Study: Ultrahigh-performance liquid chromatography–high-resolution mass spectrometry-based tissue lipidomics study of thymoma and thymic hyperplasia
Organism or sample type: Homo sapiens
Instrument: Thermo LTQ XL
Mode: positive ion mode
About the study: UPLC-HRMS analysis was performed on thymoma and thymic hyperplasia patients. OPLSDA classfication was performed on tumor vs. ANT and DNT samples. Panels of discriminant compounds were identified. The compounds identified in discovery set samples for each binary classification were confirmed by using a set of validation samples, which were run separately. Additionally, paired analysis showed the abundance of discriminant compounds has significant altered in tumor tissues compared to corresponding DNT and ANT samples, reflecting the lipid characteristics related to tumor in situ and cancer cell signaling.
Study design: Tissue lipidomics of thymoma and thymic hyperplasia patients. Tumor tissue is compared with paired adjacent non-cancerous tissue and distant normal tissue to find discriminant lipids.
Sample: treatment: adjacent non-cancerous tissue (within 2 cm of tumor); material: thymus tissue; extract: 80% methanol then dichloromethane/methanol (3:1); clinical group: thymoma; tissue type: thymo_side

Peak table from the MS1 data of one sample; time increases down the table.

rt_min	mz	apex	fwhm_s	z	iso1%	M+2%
1.20	226.181	4.4e3	10	-	-	-
1.20	227.212	4.3e3	10	-	-	-
1.20	693.572	4.2e3	6	-	-	-
1.20	723.158	4.1e3	11	-	-	-
1.20	902.770	3.7e3	7	-	-	-
1.20	355.413	2.8e3	7	-	-	-
1.21	688.368	3.1e4	5	1	28	-
1.21	620.616	3.0e4	12	-	-	-
1.21	647.502	2.2e4	8	-	-	-
1.21	412.378	2.1e4	33	-	-	-
1.21	433.284	1.5e4	7	1	33	-
1.21	472.357	1.4e4	13	1	36	-
1.21	482.323	1.2e4	7	-	-	-
1.21	320.235	1.2e4	8	-	-	-
1.21	424.282	9.9e3	9	-	-	-
1.21	766.523	8.7e3	8	2	95	-
1.21	723.660	8.2e3	7	-	-	-
1.21	928.774	7.9e3	8	1	70	-
1.21	209.154	7.3e3	27	-	-	-
1.21	651.523	6.8e3	9	-	-	-
1.21	285.298	6.3e3	9	-	-	-
1.21	534.435	6.1e3	5	-	-	-
1.21	273.494	5.7e3	11	-	-	-
1.21	452.291	5.7e3	11	-	-	-
1.21	919.748	5.1e3	6	-	-	-
1.21	140.890	4.9e3	8	-	-	-
1.21	364.342	4.9e3	13	-	-	-
1.21	996.762	4.5e3	7	-	-	-
1.21	707.623	4.1e3	7	-	-	-
1.21	701.505	4.0e3	9	-	-	-
1.21	282.259	4.0e3	6	-	-	-
1.21	769.665	3.9e3	7	-	-	-
1.21	216.160	3.8e3	9	-	-	-
1.21	472.215	3.7e3	10	-	-	-
1.21	637.474	3.6e3	6	-	-	-
1.21	466.234	3.5e3	10	-	-	-
1.21	781.483	3.3e3	6	-	-	-
1.23	282.294	1.2e4	8	-	-	-
1.23	282.267	1.2e4	8	-	-	-
1.23	587.384	1.2e4	7	1	39	-
1.23	282.265	1.1e4	8	-	-	-
1.23	386.326	1.0e4	8	1	27	-
1.23	563.591	9.7e3	7	-	-	-
1.23	563.516	8.3e3	5	-	-	-
1.23	563.509	7.9e3	4	-	-	-
1.23	384.372	7.7e3	11	-	-	-
1.23	488.393	7.1e3	25	-	-	-
1.23	161.107	4.9e3	15	-	-	-
1.23	799.909	4.8e3	28	-	-	-
1.23	504.231	4.6e3	11	-	-	-
1.23	533.231	4.0e3	11	-	-	-
1.23	282.302	3.7e3	7	-	-	-
1.23	538.443	3.3e3	5	-	-	-
1.23	402.315	3.1e3	13	-	-	-
1.23	344.262	3.0e3	4	-	-	-
1.24	282.273	1.8e4	4	-	-	-
1.24	199.979	8.5e3	17	-	-	-
1.24	744.510	5.3e3	12	2	103	-
1.24	789.668	4.8e3	12	-	-	-
1.24	589.565	4.5e3	8	-	-	-
1.24	410.310	4.4e3	12	-	-	-
1.24	105.069	3.6e3	29	-	-	-
1.24	406.339	3.6e3	13	-	-	-
1.26	546.436	3.3e4	7	1	32	-
1.26	458.305	2.7e4	12	-	-	-
1.26	367.235	7.8e3	12	-	-	-
1.26	218.139	6.6e3	31	-	-	-
1.26	308.295	6.4e3	11	-	-	-
1.26	602.462	4.4e3	9	-	-	-
1.26	491.338	4.0e3	5	-	-	-
1.26	443.394	3.0e3	20	-	-	-
1.28	296.295	1.9e4	11	1	19	-
1.28	445.366	1.3e4	9	-	-	-
1.28	610.460	1.2e4	11	1	37	-
1.28	461.361	1.1e4	6	1	29	-
1.28	151.035	8.2e3	6	-	-	-
1.28	443.351	7.9e3	7	-	-	-
1.28	429.504	4.7e3	16	-	-	-
1.28	429.370	4.0e3	12	-	-	-
1.28	501.354	3.5e3	6	-	-	-
1.28	186.149	3.1e3	24	-	-	-
1.28	700.985	2.9e3	7	-	-	-
1.29	468.356	9.4e3	8	-	-	-
1.29	628.193	7.0e3	7	1	53	-
1.29	722.496	3.8e3	9	-	-	-
1.29	314.269	3.4e3	21	-	-	-
1.29	950.635	2.9e3	15	-	-	-
1.31	316.309	3.4e4	10	-	-	-
1.31	168.123	5.5e3	13	-	-	-
1.31	474.312	4.7e3	8	-	-	-
1.31	469.284	3.5e3	7	-	-	-
1.31	385.360	2.9e3	12	-	-	-
1.33	394.367	3.0e4	8	1	17	-
1.33	310.310	5.0e3	13	-	-	-
1.33	631.609	3.2e3	9	-	-	-
1.33	502.343	2.9e3	7	-	-	-
1.34	356.279	2.0e4	6	1	18	-
1.34	334.310	7.5e3	11	-	-	-
1.34	102.129	6.6e3	10	-	-	-
1.34	286.253	4.7e3	9	-	-	-
1.34	384.375	3.5e3	12	-	-	-
1.36	316.811	8.5e3	10	-	-	-
1.36	426.466	8.2e3	6	-	-	-
1.36	430.416	3.3e3	6	-	-	-
1.36	344.227	3.3e3	55	-	-	-
1.36	966.383	3.0e3	12	-	-	-
1.38	129.102	3.3e3	8	-	-	-
1.39	446.375	1.7e4	13	1	28	-
1.39	100.112	6.9e3	59	-	-	-
1.39	431.411	6.0e3	19	-	-	-
1.43	703.506	3.9e3	10	2	122	-
1.43	166.087	3.6e3	7	-	-	-
1.43	231.972	3.2e3	8	-	-	-
1.45	368.425	2.4e4	9	1	12	-
1.45	681.492	6.1e3	6	2	58	-
1.45	324.217	4.2e3	17	-	-	-
1.45	171.067	3.3e3	23	-	-	-
1.47	115.123	1.5e4	16	-	-	-
1.47	716.398	1.2e4	7	1	60	-
1.47	744.430	9.1e3	7	1	45	-
1.47	659.480	4.8e3	9	2	104	-
1.47	181.101	3.0e3	20	-	-	-
1.48	213.005	4.9e3	8	-	-	-
1.48	111.055	4.7e3	10	-	-	-
1.48	585.424	4.1e3	10	-	-	-
1.48	429.395	3.2e3	9	-	-	-
1.52	324.326	1.5e4	6	1	18	-
1.52	637.466	5.2e3	9	2	65	-
1.54	141.113	5.1e3	20	-	-	-
1.54	615.455	4.9e3	9	-	-	-
1.54	500.465	4.3e3	8	-	-	-
1.55	621.629	1.1e4	6	1	49	-
1.55	338.331	4.2e3	27	-	-	-
1.55	430.416	3.4e3	18	-	-	-
1.57	565.566	3.0e4	6	1	37	-
1.57	401.340	4.6e3	11	-	-	-
1.57	447.325	3.8e3	9	-	-	-
1.57	473.314	3.6e3	5	-	-	-
1.57	232.049	3.5e3	46	-	-	-
1.57	368.247	3.3e3	6	-	-	-
1.59	549.407	8.5e3	10	1	48	-
1.59	301.321	6.8e3	9	-	-	-
1.59	199.980	5.1e3	20	-	-	-
1.59	368.352	4.2e3	7	-	-	-
1.59	199.133	2.9e3	23	-	-	-
1.61	426.393	7.3e3	9	-	-	-
1.61	332.292	6.3e3	8	-	-	-
1.61	486.335	4.8e3	7	-	-	-
1.61	273.494	3.6e3	35	-	-	-
1.63	591.582	3.4e4	13	1	30	-
1.63	340.393	1.1e4	7	-	-	-
1.63	394.262	7.8e3	6	-	-	-
1.63	638.335	5.9e3	6	-	-	-
1.63	547.457	4.1e3	7	-	-	-
1.63	666.367	3.6e3	6	-	-	-
1.63	429.491	3.4e3	7	-	-	-
1.63	172.076	3.1e3	14	-	-	-
1.64	327.337	3.8e4	8	1	13	-
1.64	680.595	4.2e3	9	1	52	-
1.66	647.644	2.1e4	17	1	43	11
1.66	355.368	1.3e4	20	-	-	-
1.66	571.427	3.2e3	14	2	112	-
1.66	429.486	3.2e3	17	-	-	-
1.68	549.419	3.0e3	5	2	79	-
1.70	122.096	2.6e4	325	-	-	-
1.70	565.403	1.6e4	9	1	40	-
1.70	288.269	1.3e4	6	-	-	-
1.70	198.104	7.3e3	14	-	-	-
1.70	382.440	6.1e3	10	-	-	-
1.70	199.977	5.2e3	10	-	-	-
1.71	146.118	3.9e3	6	-	-	-
1.73	645.628	6.0e3	9	1	57	-
1.75	336.326	2.3e4	8	1	15	-
1.75	137.107	3.2e3	36	-	-	-
1.77	326.342	3.7e4	9	1	15	-
1.77	336.312	7.9e3	8	-	-	-
1.77	497.315	4.0e3	8	-	-	-
1.77	151.096	3.7e3	29	-	-	-
1.77	279.094	2.9e3	17	-	-	-
1.79	490.424	3.9e3	12	-	-	-
1.79	209.096	3.2e3	49	-	-	-
1.79	505.389	3.0e3	5	-	-	-
1.80	110.008	2.9e3	30	-	-	-
1.82	199.985	4.5e3	4	-	-	-
1.82	157.134	2.9e3	36	-	-	-
1.82	388.253	2.8e3	55	-	-	-
1.86	111.091	2.0e4	292	-	-	-
1.86	198.107	7.1e3	12	-	-	-
1.86	172.153	5.3e3	11	-	-	-
1.88	368.425	1.7e4	12	1	24	-
1.88	518.171	7.1e3	8	1	30	-
1.88	546.520	2.9e3	9	-	-	-
1.91	460.268	5.1e3	59	-	-	-
1.93	407.384	4.9e3	9	-	-	-
1.93	396.455	4.3e3	17	-	-	-
1.95	434.305	1.2e4	9	1	26	-
1.97	103.122	3.6e4	42	-	-	-
1.97	157.133	3.3e3	20	-	-	-
1.97	433.297	3.2e3	10	-	-	-
1.99	518.374	2.0e4	8	1	26	-
1.99	490.343	1.2e4	8	1	25	-
1.99	962.670	7.7e3	8	1	56	20
1.99	473.315	3.3e3	8	-	-	-
2.00	934.639	2.0e4	9	1	48	21
2.00	429.415	3.9e3	25	-	-	-
2.02	151.035	2.1e4	150	-	-	-
2.04	566.175	3.6e3	12	-	-	-
2.04	431.177	3.6e3	8	-	-	-
2.04	521.116	3.5e3	9	-	-	-
2.06	422.398	6.8e3	15	1	45	-
2.11	436.414	3.5e4	6	1	17	-
2.11	184.073	1.7e4	140	-	-	-
2.11	109.076	1.3e4	164	-	-	-
2.11	166.086	4.8e3	120	-	-	-
2.13	187.047	4.3e3	87	-	-	-
2.13	384.338	3.8e3	10	-	-	-
2.13	139.123	3.2e3	12	-	-	-
2.15	231.971	7.6e3	62	-	-	-
2.17	532.187	3.3e3	21	-	-	-
2.19	340.357	1.2e4	10	-	-	-
2.20	123.091	8.3e3	61	-	-	-
2.20	138.091	4.1e3	25	-	-	-
2.24	198.111	7.3e3	21	-	-	-
2.24	161.071	5.0e3	18	-	-	-
2.26	199.978	4.8e3	17	-	-	-
2.26	371.399	3.3e3	9	-	-	-
2.28	152.071	9.2e3	248	-	-	-
2.28	338.324	2.9e3	12	-	-	-
2.28	110.008	2.9e3	31	-	-	-
2.29	265.008	1.2e4	165	-	-	-
2.29	110.060	1.1e4	148	-	-	-
2.29	151.061	6.7e3	64	-	-	-
2.31	384.335	8.9e3	7	-	-	-
2.31	429.392	4.5e3	13	-	-	-
2.33	259.966	6.8e3	148	-	-	-
2.33	307.055	3.4e3	107	-	-	-
2.35	410.317	1.2e4	10	1	26	-
2.35	130.086	9.3e3	32	-	-	-
2.35	199.980	4.1e3	13	-	-	-
2.37	139.123	4.5e3	28	-	-	-
2.38	174.055	5.1e3	13	-	-	-
2.38	145.017	3.4e3	10	-	-	-
2.40	384.366	2.9e3	20	-	-	-
2.42	158.118	4.7e3	34	-	-	-
2.42	161.071	3.3e3	21	-	-	-
2.44	126.055	9.0e3	63	-	-	-
2.44	198.107	7.2e3	25	-	-	-
2.44	516.424	3.1e3	16	-	-	-
2.46	410.471	8.9e3	18	-	-	-
2.46	485.466	3.9e3	27	-	-	-
2.48	104.107	2.7e4	318	-	-	-
2.48	171.992	1.0e4	103	-	-	-
2.48	352.357	8.4e3	11	1	29	-
2.49	272.222	4.2e3	18	-	-	-
2.51	130.159	3.2e4	318	-	-	-
2.53	151.096	4.5e3	9	-	-	-
2.55	199.975	5.0e3	18	-	-	-
2.55	799.894	3.0e3	39	-	-	-
2.57	429.416	5.9e3	31	-	-	-
2.57	142.026	5.5e3	15	-	-	-
2.57	583.413	5.2e3	9	1	41	-
2.57	340.321	4.7e3	10	-	-	-
2.57	213.018	3.1e3	13	-	-	-
2.58	218.060	4.9e3	71	-	-	-
2.58	384.401	4.4e3	16	-	-	-
2.58	647.645	3.8e3	9	1	40	-
2.58	130.122	3.6e3	8	-	-	-
2.60	649.660	3.2e4	6	1	34	6
2.60	312.326	1.0e4	10	-	-	-
2.60	360.323	9.5e3	6	-	-	-
2.62	355.368	2.5e4	9	1	18	-
2.62	198.110	7.0e3	15	-	-	-
2.62	422.294	6.2e3	11	-	-	-
2.64	484.472	3.8e4	9	1	16	-
2.64	383.400	2.8e4	13	-	-	-
2.64	454.424	3.4e3	10	-	-	-
2.66	514.367	6.4e3	8	-	-	-
2.66	232.049	4.1e3	41	-	-	-
2.66	172.064	3.9e3	6	-	-	-
2.67	104.070	1.1e4	172	-	-	-
2.67	242.175	1.0e4	124	-	-	-
2.69	141.114	3.2e3	11	-	-	-
2.69	255.945	3.1e3	45	-	-	-
2.71	267.983	1.2e4	176	-	-	-
2.75	354.373	2.5e4	9	-	-	-
2.75	429.391	4.4e3	18	-	-	-
2.75	429.452	3.3e3	19	-	-	-
2.76	195.123	8.4e3	109	-	-	-
2.76	338.330	6.3e3	27	-	-	-
2.78	198.105	6.5e3	14	-	-	-
2.80	199.974	4.9e3	56	-	-	-
2.82	384.334	1.1e4	6	1	27	-
2.82	338.326	3.1e3	6	-	-	-
2.83	642.435	1.7e4	9	1	40	14
2.83	378.373	3.1e3	9	-	-	-
2.83	338.323	3.0e3	12	-	-	-
2.85	670.466	1.3e4	13	1	55	-
2.85	125.071	6.2e3	54	-	-	-
2.85	480.403	2.9e3	15	-	-	-
2.85	384.369	2.9e3	15	-	-	-
2.87	568.425	2.9e3	31	-	-	-
2.89	424.333	1.2e4	11	1	27	-
2.91	429.395	6.1e3	15	-	-	-
2.92	139.123	5.7e3	8	-	-	-
2.94	142.026	6.6e3	23	-	-	-
2.94	199.977	4.8e3	10	-	-	-
2.96	354.373	2.2e4	10	1	16	-
2.96	698.497	4.7e3	9	1	53	-
3.00	340.357	3.3e4	9	1	13	-
3.00	516.424	5.1e3	9	1	33	-
3.02	429.416	7.7e3	30	-	-	-
3.02	270.207	5.2e3	43	-	-	-
3.02	488.393	4.9e3	10	1	30	-
3.07	384.334	9.8e3	13	-	-	-
3.07	384.364	4.2e3	13	-	-	-
3.09	199.971	4.2e3	9	-	-	-
3.11	125.107	3.1e4	231	-	-	-
3.11	151.061	5.0e3	42	-	-	-
3.11	384.324	3.8e3	30	-	-	-
3.14	144.102	1.2e4	30	-	-	-
3.14	198.104	6.9e3	5	-	-	-
3.14	124.039	3.6e3	9	-	-	-
3.14	209.096	2.8e3	92	-	-	-
3.16	570.442	6.9e3	14	1	42	-
3.16	157.133	4.0e3	44	-	-	-
3.16	338.326	3.9e3	33	-	-	-
3.20	199.975	3.5e3	4	-	-	-
3.23	429.394	7.9e3	21	-	-	-
3.23	256.176	4.3e3	25	-	-	-
3.23	536.501	3.8e3	24	-	-	-
3.25	429.392	6.5e3	5	-	-	-
3.27	146.117	3.5e3	33	-	-	-
3.29	429.427	4.2e3	12	-	-	-
3.30	612.162	2.1e4	13	1	32	26
3.30	429.417	8.3e3	27	-	-	-
3.30	385.342	4.3e3	26	-	-	-
3.32	229.199	3.1e3	23	-	-	-
3.34	424.487	3.5e3	19	-	-	-
3.38	134.987	8.6e3	125	-	-	-
3.39	368.388	7.3e3	34	1	30	-
3.41	556.528	1.1e4	11	1	37	-
3.41	141.138	3.0e3	34	-	-	-
3.43	194.060	5.5e3	26	-	-	-
3.45	385.338	3.8e3	4	-	-	-
3.47	160.181	7.3e3	24	-	-	-
3.47	429.422	5.1e3	8	-	-	-
3.47	128.070	3.5e3	21	-	-	-
3.47	385.361	3.3e3	28	-	-	-
3.48	212.149	4.6e3	60	-	-	-
3.50	198.101	7.5e3	30	-	-	-
3.52	429.434	5.0e3	9	-	-	-
3.52	240.181	3.0e3	12	-	-	-
3.56	139.050	4.1e3	13	-	-	-
3.56	385.361	3.2e3	14	-	-	-
3.57	429.438	3.8e3	10	-	-	-
3.57	429.441	3.3e3	11	-	-	-
3.59	178.159	2.9e3	193	-	-	-
3.59	144.982	2.9e3	19	-	-	-
3.61	384.338	1.1e4	26	-	-	-
3.61	429.395	6.1e3	4	1	38	-
3.63	384.359	1.2e4	26	-	-	-
3.65	116.081	8.8e3	15	-	-	-
3.65	799.884	3.5e3	36	-	-	-
3.66	118.122	3.2e3	21	-	-	-
3.76	442.353	4.2e3	6	-	-	-
3.76	380.389	3.7e3	10	-	-	-
3.79	384.324	3.9e3	16	-	-	-
3.79	356.940	3.2e3	10	-	-	-
3.81	448.390	2.5e4	9	1	21	-
3.81	199.973	5.0e3	27	-	-	-
3.83	429.374	2.5e4	9	1	21	-
3.83	146.081	4.1e3	19	-	-	-
3.83	492.439	3.7e3	9	-	-	-
3.84	556.529	2.5e4	9	1	30	-
3.88	338.335	5.0e3	24	-	-	-
3.90	113.071	4.5e3	18	-	-	-
3.90	323.175	3.6e3	39	-	-	-
3.90	145.017	3.3e3	22	-	-	-
3.92	120.044	1.5e4	235	-	-	-
3.93	476.409	2.4e4	7	1	30	-
3.93	431.351	2.4e4	8	1	26	-
3.93	225.149	1.3e4	167	-	-	-
3.93	198.101	7.3e3	18	-	-	-
3.95	116.107	5.8e3	17	-	-	-
3.95	137.107	4.7e3	21	-	-	-
3.97	429.457	3.9e3	27	-	-	-
3.97	199.976	3.6e3	10	-	-	-
3.99	199.974	5.2e3	42	-	-	-
3.99	158.118	3.4e3	109	-	-	-
3.99	845.891	2.9e3	23	-	-	-
4.00	384.332	1.1e4	24	-	-	-
4.04	102.130	4.7e3	16	-	-	-
4.04	138.091	3.1e3	16	-	-	-
4.04	239.149	2.8e3	7	-	-	-
4.07	821.841	3.3e3	13	1	75	-
4.09	198.099	8.7e3	8	-	-	-
4.09	151.061	5.0e3	60	-	-	-
4.09	102.124	3.5e3	10	-	-	-
4.11	368.352	9.3e3	7	-	-	-
4.11	338.332	8.7e3	29	-	-	-
